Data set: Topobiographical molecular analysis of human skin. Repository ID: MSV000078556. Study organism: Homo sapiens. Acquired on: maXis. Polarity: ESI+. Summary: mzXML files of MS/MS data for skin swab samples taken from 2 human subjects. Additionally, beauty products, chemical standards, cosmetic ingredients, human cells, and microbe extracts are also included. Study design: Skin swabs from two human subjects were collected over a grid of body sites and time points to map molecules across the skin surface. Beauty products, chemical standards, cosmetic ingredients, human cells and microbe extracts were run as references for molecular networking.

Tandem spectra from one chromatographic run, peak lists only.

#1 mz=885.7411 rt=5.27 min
[143.961, 17%] [235.949, 13%] [259.105, 16%] [321.211, 63%] [322.210, 25%] [337.970, 13%] [339.223, 57%] [340.229, 23%] [342.954, 14%] [357.229, 26%]
[502.024, 13%] [560.378, 14%] [603.466, 100%] [604.470, 55%] [605.461, 22%] [770.881, 14%] [816.205, 14%] [874.441, 13%]

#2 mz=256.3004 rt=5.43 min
[113.136, 7%] [114.016, 7%] [129.055, 8%] [140.138, 7%] [151.021, 8%] [165.917, 7%] [169.052, 8%] [181.114, 8%] [194.920, 9%] [201.162, 8%]
[203.138, 7%] [210.057, 8%] [213.083, 8%] [219.215, 8%] [233.944, 8%] [239.146, 7%] [239.168, 8%] [256.301, 100%]

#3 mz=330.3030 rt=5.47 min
[116.074, 47%] [118.089, 44%] [135.121, 45%] [183.222, 44%] [240.887, 34%] [247.094, 34%] [250.838, 33%] [255.055, 38%] [283.962, 36%] [284.293, 100%]
[285.297, 38%] [289.174, 44%] [290.027, 36%] [290.111, 34%] [295.992, 33%] [311.162, 35%] [317.807, 38%] [330.301, 95%]

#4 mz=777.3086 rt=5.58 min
[153.071, 26%] [252.982, 19%] [280.956, 21%] [345.012, 25%] [386.995, 20%] [405.011, 34%] [421.044, 70%] [422.046, 30%] [423.042, 26%] [439.056, 30%]
[463.088, 100%] [464.093, 34%] [499.048, 19%] [505.132, 23%] [515.084, 78%] [516.088, 46%] [517.087, 26%] [659.233, 17%]

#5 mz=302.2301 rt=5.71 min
[99.992, 53%] [113.064, 59%] [113.126, 65%] [125.133, 55%] [146.045, 77%] [159.908, 57%] [193.997, 64%] [199.063, 61%] [207.055, 74%] [212.245, 55%]
[218.118, 55%] [237.902, 59%] [239.014, 74%] [257.169, 67%] [260.930, 73%] [280.060, 61%] [283.175, 100%] [285.294, 64%]

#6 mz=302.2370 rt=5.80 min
[98.038, 42%] [98.852, 41%] [113.060, 35%] [119.083, 50%] [132.105, 45%] [139.059, 44%] [203.085, 46%] [212.242, 36%] [237.973, 42%] [251.133, 46%]
[256.162, 41%] [260.179, 43%] [265.146, 41%] [282.283, 100%] [283.178, 44%] [283.305, 36%] [286.279, 60%] [300.309, 40%]

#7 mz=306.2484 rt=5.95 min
[101.948, 44%] [115.110, 52%] [121.101, 46%] [131.048, 50%] [132.091, 48%] [141.090, 67%] [157.002, 51%] [170.969, 83%] [205.128, 65%] [207.144, 47%]
[219.174, 54%] [220.843, 45%] [263.055, 69%] [265.030, 54%] [292.086, 66%] [297.149, 44%] [304.195, 67%] [306.244, 100%]

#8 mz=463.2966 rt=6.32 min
[133.094, 65%] [146.059, 65%] [241.162, 73%] [255.030, 58%] [271.018, 54%] [285.056, 75%] [286.041, 61%] [290.027, 59%] [321.212, 64%] [338.713, 56%]
[339.222, 100%] [357.135, 64%] [384.161, 63%] [418.163, 57%] [421.134, 61%] [421.284, 59%] [424.184, 62%] [437.124, 56%]

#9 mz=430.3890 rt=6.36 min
[127.013, 5%] [138.059, 5%] [179.003, 6%] [214.179, 5%] [227.205, 5%] [251.299, 5%] [266.774, 5%] [278.196, 7%] [283.258, 5%] [296.899, 7%]
[306.092, 5%] [311.293, 35%] [312.247, 5%] [312.298, 11%] [315.180, 7%] [335.292, 5%] [404.041, 5%] [430.388, 100%]

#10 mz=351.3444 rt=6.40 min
[128.141, 21%] [163.146, 26%] [224.917, 20%] [249.115, 20%] [263.129, 24%] [285.069, 24%] [291.723, 20%] [296.146, 20%] [297.811, 25%] [302.941, 19%]
[309.210, 19%] [324.788, 19%] [331.305, 20%] [333.266, 23%] [333.673, 20%] [335.291, 38%] [349.183, 72%] [351.343, 100%]

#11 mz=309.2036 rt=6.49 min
[85.048, 8%] [88.877, 8%] [111.051, 11%] [132.018, 8%] [137.105, 9%] [141.985, 10%] [173.949, 8%] [179.088, 8%] [184.173, 8%] [240.986, 8%]
[245.954, 8%] [247.911, 8%] [252.141, 8%] [265.062, 8%] [265.136, 11%] [291.163, 8%] [303.152, 12%] [309.203, 100%]

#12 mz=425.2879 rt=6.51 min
[134.096, 18%] [165.088, 27%] [219.173, 16%] [227.127, 15%] [236.998, 15%] [247.166, 19%] [293.107, 16%] [305.122, 19%] [318.176, 17%] [321.213, 28%]
[325.879, 17%] [329.042, 17%] [335.194, 16%] [371.167, 25%] [379.219, 16%] [388.172, 18%] [423.214, 16%] [425.289, 100%]

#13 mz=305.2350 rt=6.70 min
[112.106, 61%] [115.123, 61%] [129.052, 59%] [187.972, 76%] [199.179, 66%] [200.204, 60%] [217.208, 57%] [219.174, 89%] [230.865, 62%] [237.746, 62%]
[242.089, 63%] [264.890, 70%] [264.952, 74%] [284.968, 72%] [286.000, 68%] [287.077, 71%] [293.223, 100%] [299.193, 79%]

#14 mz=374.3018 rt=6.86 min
[96.998, 12%] [114.922, 13%] [122.830, 8%] [127.114, 14%] [132.959, 11%] [134.996, 10%] [170.114, 9%] [174.900, 15%] [187.078, 10%] [206.855, 10%]
[277.828, 13%] [319.096, 8%] [330.043, 9%] [353.110, 13%] [357.222, 10%] [372.280, 8%] [372.367, 9%] [374.304, 100%]

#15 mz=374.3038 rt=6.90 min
[146.066, 9%] [161.067, 13%] [292.090, 9%] [305.025, 11%] [311.225, 9%] [313.965, 8%] [315.189, 13%] [315.224, 8%] [325.656, 12%] [330.281, 14%]
[332.189, 12%] [333.179, 10%] [352.774, 11%] [357.229, 13%] [370.274, 10%] [372.169, 11%] [372.294, 12%] [374.305, 100%]

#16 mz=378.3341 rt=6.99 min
[121.106, 12%] [138.979, 12%] [143.001, 12%] [168.030, 13%] [194.110, 13%] [223.048, 12%] [227.058, 13%] [239.091, 11%] [241.075, 11%] [285.059, 12%]
[333.139, 11%] [336.199, 12%] [339.178, 34%] [353.861, 13%] [357.226, 10%] [376.238, 10%] [376.322, 34%] [378.337, 100%]

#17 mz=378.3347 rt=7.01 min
[85.082, 9%] [118.946, 8%] [140.996, 10%] [156.889, 9%] [165.022, 8%] [195.067, 10%] [250.083, 11%] [256.815, 10%] [272.976, 8%] [318.886, 9%]
[337.229, 8%] [339.182, 20%] [340.179, 13%] [343.227, 8%] [349.851, 9%] [376.208, 9%] [376.314, 21%] [378.335, 100%]

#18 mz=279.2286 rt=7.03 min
[113.950, 50%] [123.121, 44%] [134.911, 49%] [137.096, 48%] [137.131, 66%] [199.066, 43%] [205.034, 42%] [207.101, 43%] [222.196, 47%] [223.244, 45%]
[233.070, 54%] [263.032, 45%] [265.251, 82%] [277.099, 62%] [277.127, 80%] [277.178, 100%] [277.252, 42%] [279.226, 57%]

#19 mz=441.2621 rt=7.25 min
[129.985, 15%] [140.899, 17%] [162.124, 16%] [212.114, 21%] [241.085, 16%] [255.933, 15%] [318.301, 15%] [322.232, 16%] [335.124, 16%] [336.185, 19%]
[350.342, 15%] [361.172, 17%] [380.102, 16%] [385.203, 17%] [399.222, 20%] [416.672, 15%] [439.243, 19%] [441.261, 100%]

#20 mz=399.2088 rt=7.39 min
[125.135, 7%] [155.014, 7%] [169.029, 7%] [171.140, 37%] [198.188, 6%] [199.071, 6%] [247.248, 6%] [281.157, 6%] [282.278, 6%] [304.258, 6%]
[315.189, 7%] [335.303, 6%] [336.674, 7%] [337.203, 7%] [356.012, 7%] [369.670, 6%] [382.343, 6%] [399.210, 100%]

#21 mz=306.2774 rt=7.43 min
[93.048, 32%] [141.987, 46%] [147.080, 40%] [163.111, 38%] [169.083, 34%] [184.957, 41%] [190.011, 47%] [202.898, 38%] [234.116, 33%] [237.117, 43%]
[244.777, 48%] [281.707, 44%] [284.911, 42%] [287.023, 49%] [291.122, 32%] [291.251, 45%] [304.266, 100%] [306.279, 37%]

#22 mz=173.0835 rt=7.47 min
[93.070, 17%] [94.051, 20%] [118.959, 17%] [137.040, 16%] [139.987, 18%] [148.003, 28%] [148.917, 25%] [155.105, 21%] [156.884, 21%] [156.984, 18%]
[171.138, 100%]

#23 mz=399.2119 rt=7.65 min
[102.067, 10%] [162.960, 16%] [282.228, 11%] [295.188, 10%] [303.131, 13%] [315.790, 13%] [321.213, 12%] [325.233, 10%] [330.943, 10%] [333.314, 21%]
[340.355, 15%] [342.196, 12%] [345.830, 10%] [352.344, 10%] [358.158, 11%] [382.401, 13%] [397.293, 12%] [399.213, 100%]

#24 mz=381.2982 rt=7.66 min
[198.190, 3%] [207.092, 3%] [233.228, 4%] [271.155, 6%] [282.263, 4%] [286.969, 3%] [301.958, 4%] [303.307, 7%] [321.318, 16%] [323.238, 3%]
[331.207, 5%] [337.157, 5%] [338.342, 100%] [339.178, 12%] [339.350, 12%] [341.177, 4%] [379.291, 3%] [381.296, 15%]

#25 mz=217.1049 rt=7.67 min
[78.880, 8%] [81.037, 6%] [122.883, 6%] [138.092, 4%] [143.923, 5%] [152.128, 7%] [163.111, 7%] [180.989, 5%] [181.155, 9%] [205.008, 9%]
[211.151, 9%] [214.942, 9%] [215.015, 3%] [215.092, 12%] [215.123, 7%] [215.202, 9%] [217.105, 100%]

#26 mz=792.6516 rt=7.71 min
[180.107, 9%] [221.173, 24%] [250.176, 32%] [253.162, 8%] [266.174, 14%] [355.176, 8%] [360.324, 10%] [361.329, 17%] [406.328, 100%] [406.387, 12%]
[407.334, 28%] [408.309, 67%] [409.316, 14%] [434.284, 8%] [644.238, 10%] [697.653, 8%] [789.549, 11%] [792.650, 12%]

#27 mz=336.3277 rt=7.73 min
[93.070, 47%] [97.101, 50%] [135.117, 62%] [136.078, 70%] [142.122, 52%] [167.141, 54%] [193.003, 51%] [195.170, 51%] [201.021, 47%] [207.055, 44%]
[219.215, 56%] [254.255, 51%] [270.138, 51%] [293.168, 55%] [318.056, 46%] [318.304, 46%] [334.291, 46%] [336.329, 100%]

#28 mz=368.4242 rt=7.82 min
[155.919, 14%] [165.037, 12%] [165.165, 15%] [199.254, 12%] [203.122, 12%] [203.173, 12%] [218.000, 14%] [219.212, 12%] [223.063, 13%] [225.189, 12%]
[227.130, 14%] [286.286, 13%] [324.333, 12%] [327.201, 11%] [331.263, 12%] [338.274, 12%] [350.340, 17%] [368.427, 100%]

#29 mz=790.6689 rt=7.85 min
[227.209, 14%] [250.187, 11%] [275.166, 10%] [278.180, 10%] [312.297, 11%] [349.252, 10%] [360.322, 39%] [362.333, 10%] [382.289, 10%] [405.005, 10%]
[406.328, 100%] [407.328, 23%] [422.052, 11%] [431.284, 10%] [515.108, 10%] [707.941, 10%] [746.736, 13%] [777.317, 10%]

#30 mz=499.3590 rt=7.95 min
[157.838, 16%] [241.224, 18%] [242.247, 15%] [247.892, 16%] [259.121, 16%] [271.280, 15%] [323.170, 15%] [363.243, 15%] [417.842, 18%] [425.205, 18%]
[458.108, 14%] [460.264, 17%] [478.339, 17%] [484.339, 15%] [496.292, 21%] [496.830, 32%] [497.400, 18%] [499.357, 100%]

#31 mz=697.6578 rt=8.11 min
[205.125, 7%] [303.194, 8%] [310.293, 11%] [358.311, 14%] [360.323, 100%] [361.268, 26%] [361.330, 23%] [413.260, 8%] [423.017, 7%] [464.280, 9%]
[511.395, 8%] [583.033, 10%] [589.163, 9%] [597.870, 8%] [675.174, 8%] [694.479, 7%] [695.459, 15%] [695.894, 9%]

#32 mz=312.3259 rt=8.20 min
[103.977, 7%] [119.100, 10%] [144.085, 9%] [155.046, 8%] [157.134, 6%] [202.963, 7%] [211.067, 8%] [233.775, 7%] [252.207, 8%] [254.798, 8%]
[268.259, 8%] [269.279, 9%] [293.213, 7%] [309.880, 3%] [310.104, 4%] [310.139, 6%] [310.310, 8%] [312.326, 100%]

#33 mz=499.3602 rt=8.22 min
[137.014, 16%] [143.158, 17%] [151.143, 14%] [164.914, 15%] [219.188, 14%] [233.192, 18%] [254.290, 16%] [290.979, 15%] [318.137, 15%] [375.725, 13%]
[421.840, 17%] [438.943, 17%] [456.755, 14%] [461.268, 14%] [476.392, 14%] [496.503, 17%] [497.307, 14%] [499.363, 100%]

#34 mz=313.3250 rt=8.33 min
[125.066, 63%] [126.056, 48%] [159.115, 47%] [203.215, 54%] [207.032, 45%] [215.164, 64%] [239.143, 56%] [242.250, 54%] [244.976, 46%] [257.271, 47%]
[267.187, 50%] [271.267, 59%] [293.155, 55%] [295.219, 51%] [311.113, 57%] [311.220, 68%] [311.306, 64%] [313.327, 100%]

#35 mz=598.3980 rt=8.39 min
[180.983, 13%] [186.019, 14%] [247.880, 12%] [269.076, 12%] [300.222, 14%] [327.219, 13%] [331.319, 11%] [347.133, 12%] [353.323, 11%] [360.330, 14%]
[550.310, 15%] [577.580, 11%] [587.407, 13%] [595.553, 12%] [595.905, 11%] [595.939, 14%] [596.474, 12%] [598.402, 100%]

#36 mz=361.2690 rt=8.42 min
[107.969, 80%] [158.103, 49%] [166.900, 63%] [182.996, 64%] [214.091, 59%] [232.082, 68%] [247.135, 55%] [258.187, 52%] [277.881, 58%] [294.983, 49%]
[306.810, 76%] [308.669, 52%] [310.104, 80%] [323.088, 100%] [341.247, 57%] [341.300, 53%] [359.183, 74%] [359.237, 62%]

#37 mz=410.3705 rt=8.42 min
[145.092, 44%] [147.114, 46%] [179.184, 55%] [222.155, 100%] [224.074, 45%] [225.186, 39%] [236.784, 41%] [250.177, 45%] [280.910, 49%] [320.252, 40%]
[325.000, 36%] [336.272, 36%] [370.876, 42%] [387.275, 40%] [389.278, 47%] [407.337, 60%] [408.270, 45%] [408.348, 36%]

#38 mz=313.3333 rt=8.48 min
[123.941, 37%] [156.825, 47%] [157.161, 53%] [186.125, 70%] [187.174, 40%] [228.228, 42%] [229.215, 39%] [253.296, 45%] [254.284, 46%] [256.260, 67%]
[268.266, 40%] [274.882, 42%] [280.240, 56%] [296.848, 39%] [311.179, 48%] [311.229, 59%] [311.303, 50%] [313.332, 100%]

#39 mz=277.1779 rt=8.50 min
[123.119, 13%] [128.159, 11%] [149.024, 13%] [184.984, 11%] [198.774, 16%] [201.210, 8%] [204.166, 10%] [209.829, 13%] [217.105, 11%] [217.196, 7%]
[219.173, 11%] [237.185, 11%] [249.184, 12%] [260.115, 10%] [266.797, 5%] [275.110, 12%] [275.163, 11%] [277.176, 100%]

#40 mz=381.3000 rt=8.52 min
[94.112, 9%] [107.086, 9%] [107.971, 11%] [130.053, 10%] [189.012, 9%] [189.959, 8%] [210.135, 10%] [229.917, 12%] [247.088, 11%] [249.266, 11%]
[313.190, 10%] [319.864, 10%] [338.342, 100%] [339.186, 14%] [340.358, 10%] [341.186, 9%] [357.199, 13%] [381.296, 20%]

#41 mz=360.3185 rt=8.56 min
[137.138, 11%] [152.067, 9%] [163.113, 10%] [165.907, 10%] [217.085, 10%] [223.111, 13%] [245.163, 11%] [259.060, 10%] [267.272, 11%] [275.087, 11%]
[310.177, 12%] [319.259, 13%] [329.342, 13%] [336.977, 12%] [341.302, 10%] [341.358, 12%] [355.045, 10%] [360.323, 100%]

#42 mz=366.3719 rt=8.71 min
[107.088, 31%] [125.093, 14%] [142.125, 15%] [151.112, 15%] [151.148, 14%] [164.072, 14%] [198.194, 14%] [199.195, 14%] [240.184, 14%] [266.171, 15%]
[268.261, 15%] [276.199, 17%] [324.362, 16%] [331.332, 30%] [347.333, 15%] [349.342, 18%] [364.358, 15%] [366.370, 100%]

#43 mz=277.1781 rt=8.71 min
[107.971, 13%] [133.103, 14%] [140.975, 9%] [197.908, 10%] [217.105, 9%] [219.786, 10%] [223.089, 8%] [225.138, 9%] [230.029, 10%] [236.053, 9%]
[245.234, 11%] [256.063, 14%] [259.112, 7%] [262.330, 10%] [273.887, 6%] [275.110, 10%] [277.178, 100%]

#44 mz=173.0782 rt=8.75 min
[100.111, 15%] [110.104, 10%] [111.095, 17%] [118.974, 13%] [127.954, 7%] [130.960, 12%] [171.138, 16%] [173.080, 100%]

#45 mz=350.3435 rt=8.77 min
[121.097, 9%] [143.997, 8%] [179.152, 10%] [209.078, 8%] [212.877, 9%] [235.106, 9%] [235.247, 8%] [246.897, 9%] [255.742, 10%] [278.236, 11%]
[288.782, 9%] [296.300, 8%] [303.225, 7%] [308.337, 8%] [310.205, 10%] [347.159, 8%] [347.185, 9%] [350.343, 100%]

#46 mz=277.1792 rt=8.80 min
[107.969, 6%] [111.127, 7%] [123.121, 6%] [163.118, 7%] [170.080, 6%] [199.136, 6%] [206.123, 7%] [214.852, 6%] [219.175, 13%] [220.193, 6%]
[259.112, 5%] [260.144, 5%] [261.908, 6%] [263.142, 6%] [269.857, 6%] [275.114, 7%] [275.161, 6%] [277.179, 100%]

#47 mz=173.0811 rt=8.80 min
[102.876, 10%] [139.992, 6%] [173.079, 100%]

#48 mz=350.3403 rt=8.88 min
[83.974, 9%] [111.121, 10%] [125.100, 10%] [132.082, 9%] [198.205, 10%] [210.184, 9%] [243.975, 12%] [249.178, 11%] [254.249, 10%] [276.232, 10%]
[304.263, 16%] [305.258, 15%] [306.263, 12%] [308.292, 9%] [330.733, 9%] [335.333, 9%] [348.252, 9%] [350.340, 100%]

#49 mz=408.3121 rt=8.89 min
[143.127, 10%] [157.833, 11%] [200.984, 10%] [204.064, 9%] [236.166, 10%] [276.001, 11%] [304.192, 10%] [338.363, 9%] [360.319, 45%] [361.334, 21%]
[367.374, 10%] [371.151, 11%] [381.177, 10%] [386.363, 12%] [406.215, 9%] [406.241, 10%] [406.271, 20%] [406.330, 100%]

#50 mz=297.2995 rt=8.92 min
[123.117, 56%] [183.141, 55%] [198.886, 80%] [199.184, 55%] [202.054, 49%] [223.752, 63%] [227.010, 69%] [237.140, 56%] [240.162, 50%] [244.167, 50%]
[257.086, 55%] [261.223, 56%] [265.169, 50%] [275.100, 63%] [278.983, 66%] [279.234, 85%] [280.238, 65%] [283.173, 100%]

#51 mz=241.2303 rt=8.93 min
[111.119, 10%] [112.855, 8%] [114.139, 10%] [126.145, 10%] [127.860, 9%] [131.033, 7%] [155.885, 8%] [160.946, 9%] [175.954, 9%] [176.942, 7%]
[195.127, 16%] [207.026, 9%] [225.110, 7%] [226.184, 9%] [228.090, 11%] [239.088, 10%] [239.208, 8%] [241.228, 100%]

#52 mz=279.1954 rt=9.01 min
[91.056, 12%] [133.101, 11%] [135.119, 8%] [149.028, 12%] [151.961, 10%] [204.143, 11%] [217.184, 10%] [219.180, 12%] [233.152, 12%] [236.056, 11%]
[237.114, 8%] [263.200, 8%] [263.242, 9%] [265.156, 8%] [265.253, 9%] [276.209, 11%] [277.121, 20%] [277.177, 100%]

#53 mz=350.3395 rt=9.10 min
[111.116, 7%] [126.980, 8%] [127.005, 7%] [134.103, 8%] [137.103, 8%] [155.178, 8%] [169.029, 7%] [193.844, 8%] [213.054, 8%] [218.747, 6%]
[281.948, 6%] [311.145, 6%] [321.315, 7%] [333.168, 7%] [333.270, 7%] [348.220, 7%] [348.278, 9%] [350.341, 100%]

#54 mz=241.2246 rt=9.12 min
[98.962, 62%] [107.971, 100%] [123.079, 74%] [135.121, 60%] [139.108, 84%] [151.143, 75%] [174.905, 89%] [192.804, 81%] [195.125, 68%] [195.173, 78%]
[196.108, 70%] [200.207, 63%] [201.136, 67%] [206.197, 71%] [216.751, 88%] [226.184, 82%] [239.095, 84%] [239.145, 81%]

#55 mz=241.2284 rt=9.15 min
[106.951, 9%] [107.967, 9%] [133.087, 10%] [142.887, 11%] [151.109, 13%] [162.905, 10%] [173.139, 10%] [175.951, 9%] [184.889, 9%] [195.124, 13%]
[196.126, 10%] [203.124, 9%] [211.128, 9%] [222.080, 10%] [223.167, 10%] [239.085, 15%] [239.143, 14%] [241.229, 100%]

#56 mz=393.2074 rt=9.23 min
[80.953, 7%] [111.121, 9%] [149.027, 8%] [150.030, 7%] [165.088, 7%] [203.073, 7%] [216.271, 9%] [226.866, 7%] [252.091, 6%] [254.760, 8%]
[336.269, 7%] [351.344, 7%] [371.163, 6%] [374.258, 7%] [378.216, 7%] [391.204, 9%] [391.277, 8%] [393.210, 100%]

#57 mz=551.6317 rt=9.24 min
[155.041, 27%] [171.062, 26%] [220.064, 22%] [231.022, 23%] [244.142, 30%] [247.241, 24%] [256.190, 21%] [276.752, 21%] [323.127, 21%] [381.299, 24%]
[445.107, 25%] [506.375, 22%] [510.092, 24%] [511.085, 23%] [512.885, 22%] [527.981, 29%] [549.429, 42%] [551.632, 100%]

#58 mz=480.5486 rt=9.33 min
[120.094, 18%] [122.062, 26%] [168.141, 20%] [176.971, 19%] [199.984, 20%] [207.213, 19%] [297.887, 23%] [359.149, 20%] [361.316, 19%] [381.333, 19%]
[436.359, 19%] [437.253, 18%] [477.240, 31%] [478.335, 18%] [478.420, 24%] [478.769, 19%] [478.874, 23%] [480.553, 100%]

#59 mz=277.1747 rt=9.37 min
[88.962, 9%] [92.939, 10%] [107.969, 22%] [111.085, 11%] [126.056, 11%] [129.999, 15%] [137.100, 12%] [145.018, 12%] [153.130, 12%] [184.799, 8%]
[184.897, 15%] [217.076, 11%] [226.247, 8%] [243.888, 7%] [254.060, 11%] [275.116, 10%] [275.179, 9%] [277.179, 100%]

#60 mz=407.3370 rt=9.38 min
[79.078, 32%] [90.918, 32%] [133.158, 33%] [192.998, 33%] [201.244, 34%] [206.155, 32%] [221.173, 32%] [250.111, 32%] [250.182, 33%] [251.191, 34%]
[266.177, 32%] [284.274, 33%] [302.252, 33%] [360.326, 62%] [361.324, 34%] [367.799, 38%] [405.262, 100%] [405.303, 50%]

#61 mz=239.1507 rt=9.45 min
[119.983, 24%] [120.036, 21%] [129.003, 24%] [129.990, 38%] [133.090, 20%] [142.046, 23%] [144.095, 21%] [160.188, 28%] [162.976, 18%] [177.124, 24%]
[179.144, 23%] [179.885, 25%] [195.125, 100%] [198.183, 25%] [222.092, 27%] [237.117, 20%] [237.183, 22%] [239.152, 31%]

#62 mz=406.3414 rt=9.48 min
[110.882, 19%] [120.020, 22%] [131.167, 23%] [206.157, 19%] [207.029, 21%] [226.127, 22%] [250.182, 23%] [251.179, 22%] [255.952, 20%] [261.847, 26%]
[278.299, 20%] [281.724, 24%] [292.865, 24%] [360.326, 100%] [361.325, 21%] [368.390, 22%] [388.379, 28%] [392.325, 24%]

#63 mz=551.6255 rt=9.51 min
[129.987, 20%] [243.093, 21%] [267.864, 23%] [270.282, 18%] [284.814, 20%] [319.224, 19%] [325.319, 20%] [371.796, 25%] [383.242, 19%] [417.232, 29%]
[424.299, 22%] [467.315, 26%] [506.885, 23%] [528.127, 22%] [535.922, 19%] [549.437, 26%] [549.476, 34%] [551.630, 100%]

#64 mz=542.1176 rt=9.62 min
[103.108, 65%] [124.090, 67%] [126.897, 75%] [199.172, 58%] [271.240, 52%] [311.903, 62%] [326.960, 51%] [341.233, 52%] [354.887, 61%] [358.245, 54%]
[377.312, 57%] [451.482, 53%] [474.943, 57%] [538.794, 52%] [539.081, 51%] [539.415, 54%] [540.273, 59%] [542.112, 100%]

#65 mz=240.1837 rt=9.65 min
[123.084, 57%] [130.035, 43%] [136.112, 53%] [158.946, 39%] [161.133, 44%] [182.891, 52%] [195.127, 100%] [196.169, 41%] [207.147, 39%] [212.137, 53%]
[223.184, 61%] [224.178, 47%] [226.040, 41%] [230.826, 62%] [232.106, 40%] [237.930, 51%] [238.178, 44%] [238.203, 37%]

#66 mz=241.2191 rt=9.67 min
[81.926, 26%] [91.009, 34%] [92.924, 28%] [141.048, 33%] [145.051, 24%] [158.150, 18%] [168.946, 17%] [177.116, 30%] [178.961, 40%] [181.160, 22%]
[181.197, 27%] [195.126, 100%] [207.072, 38%] [212.143, 32%] [226.190, 38%] [239.103, 45%] [239.161, 25%]

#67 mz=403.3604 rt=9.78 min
[129.999, 50%] [195.821, 50%] [214.963, 41%] [233.912, 50%] [236.989, 59%] [238.992, 50%] [249.913, 41%] [265.969, 100%] [314.998, 42%] [329.288, 48%]
[332.287, 42%] [343.256, 41%] [359.824, 45%] [360.324, 88%] [372.183, 51%] [375.201, 46%] [385.240, 50%] [401.231, 45%]

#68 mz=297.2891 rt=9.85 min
[108.091, 10%] [133.101, 10%] [136.087, 10%] [143.120, 11%] [158.967, 11%] [161.136, 11%] [184.887, 10%] [224.944, 10%] [226.958, 12%] [252.881, 17%]
[254.214, 13%] [255.115, 11%] [257.245, 14%] [281.256, 10%] [295.084, 10%] [295.222, 14%] [295.321, 12%] [297.290, 100%]
